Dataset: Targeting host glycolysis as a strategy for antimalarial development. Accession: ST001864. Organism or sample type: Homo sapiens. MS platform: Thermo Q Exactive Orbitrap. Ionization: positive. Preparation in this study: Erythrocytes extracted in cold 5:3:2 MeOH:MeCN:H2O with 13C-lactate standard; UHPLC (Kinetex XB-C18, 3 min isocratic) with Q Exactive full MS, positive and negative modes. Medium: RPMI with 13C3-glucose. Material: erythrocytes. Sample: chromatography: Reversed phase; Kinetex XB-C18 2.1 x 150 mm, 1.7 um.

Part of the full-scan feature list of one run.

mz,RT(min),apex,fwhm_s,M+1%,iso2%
185.129,0.36,5.2e4,8,-,-
174.132,0.37,5.8e4,7,-,-
308.091,0.37,5.5e4,9,-,-
82.538,0.39,5.6e4,9,-,-
371.315,0.39,5.3e4,7,-,-
178.058,0.40,8.3e4,40,-,-
181.097,0.40,5.5e4,11,-,-
103.059,0.40,5.2e4,9,-,-
131.123,0.41,7.3e4,10,-,-
238.928,0.41,6.2e4,3,-,-
182.093,0.42,7.4e4,28,-,-
108.045,0.42,5.7e4,15,-,-
210.933,0.42,5.4e4,4,-,-
145.104,0.44,6.4e4,6,-,-
71.086,0.44,5.2e4,9,-,-
136.953,0.45,8.7e4,36,-,-
327.008,0.46,5.5e4,9,-,-
139.963,0.48,5.7e4,10,-,-
177.957,0.49,1.1e5,47,-,-
120.045,0.49,6.6e4,11,-,-
98.962,0.49,6.3e4,36,-,-
167.056,0.49,5.4e4,5,-,-
100.113,0.49,5.1e4,3,-,-
180.066,0.49,4.9e4,5,-,-
72.938,0.51,5.6e4,6,-,-
139.018,0.54,1.0e5,30,-,-
183.113,0.54,7.8e4,37,-,-
97.077,0.54,7.0e4,56,-,-
134.060,0.54,6.5e4,6,-,-
74.063,0.56,1.0e5,10,-,-
142.098,0.56,7.2e4,56,-,-
90.508,0.56,6.1e4,11,-,-
174.132,0.56,5.9e4,3,-,-
146.980,0.57,5.8e4,11,-,-
100.080,0.57,5.8e4,34,-,-
150.055,0.57,5.4e4,3,-,-
110.105,0.57,5.3e4,16,-,-
87.005,0.58,6.5e4,10,-,-
175.112,0.58,5.9e4,34,-,-
227.983,0.58,5.0e4,7,-,-
129.053,0.59,1.1e5,47,-,-
166.050,0.59,8.4e4,50,-,-
223.169,0.59,7.4e4,47,-,-
131.070,0.59,6.9e4,25,-,-
130.131,0.59,6.3e4,35,-,-
225.185,0.59,6.1e4,32,-,-
157.086,0.59,6.0e4,18,-,-
169.061,0.59,6.0e4,16,-,-
72.938,0.59,6.0e4,4,-,-
165.127,0.59,5.9e4,17,-,-
304.248,0.59,5.9e4,18,-,-
149.091,0.59,5.9e4,9,-,-
100.087,0.59,5.5e4,7,-,-
129.055,0.60,9.1e4,45,-,-
209.190,0.60,6.8e4,52,-,-
148.116,0.60,6.7e4,53,-,-
188.128,0.60,6.4e4,25,-,-
180.065,0.60,5.7e4,3,-,-
101.097,0.62,5.6e4,22,-,-
392.287,0.63,7.7e4,34,-,-
145.954,0.63,7.2e4,32,-,-
211.940,0.63,7.1e4,47,-,-
183.174,0.63,6.2e4,31,-,-
128.019,0.63,6.1e4,14,-,-
185.128,0.63,5.9e4,12,-,-
261.110,0.64,1.3e5,45,-,-
215.125,0.64,9.5e4,53,-,-
181.097,0.64,6.0e4,24,-,-
329.005,0.64,5.7e4,11,-,-
163.148,0.65,8.0e4,32,-,-
170.081,0.65,6.7e4,44,-,-
149.045,0.65,6.3e4,8,-,-
169.061,0.68,5.4e4,4,-,-
240.165,0.69,5.4e4,6,-,-
284.961,0.69,5.0e4,3,-,-
227.983,0.72,6.0e4,7,-,-
234.956,0.72,5.6e4,7,-,-
327.008,0.73,5.6e4,9,-,-
103.059,0.73,5.2e4,7,-,-
154.050,0.73,5.1e4,9,-,-
472.240,0.74,6.4e4,7,-,-
180.066,0.74,6.0e4,17,-,-
204.967,0.74,6.0e4,9,-,-
238.928,0.74,6.0e4,27,-,-
210.933,0.74,5.9e4,15,-,-
108.045,0.74,5.5e4,20,-,-
324.217,0.75,6.9e4,5,-,-
157.086,0.76,6.0e4,12,-,-
156.077,0.76,5.3e4,11,-,-
142.061,0.78,7.2e4,16,-,-
131.123,0.78,6.9e4,7,-,-
245.078,0.80,9.0e4,41,-,-
202.988,0.80,6.9e4,13,-,-
134.060,0.80,5.8e4,17,-,-
219.195,0.80,5.4e4,9,-,-
110.105,0.80,5.3e4,14,-,-
142.050,0.81,5.1e4,16,-,-
150.055,0.83,5.9e4,14,-,-
120.045,0.85,5.7e4,17,-,-
116.090,0.86,6.5e4,54,-,-
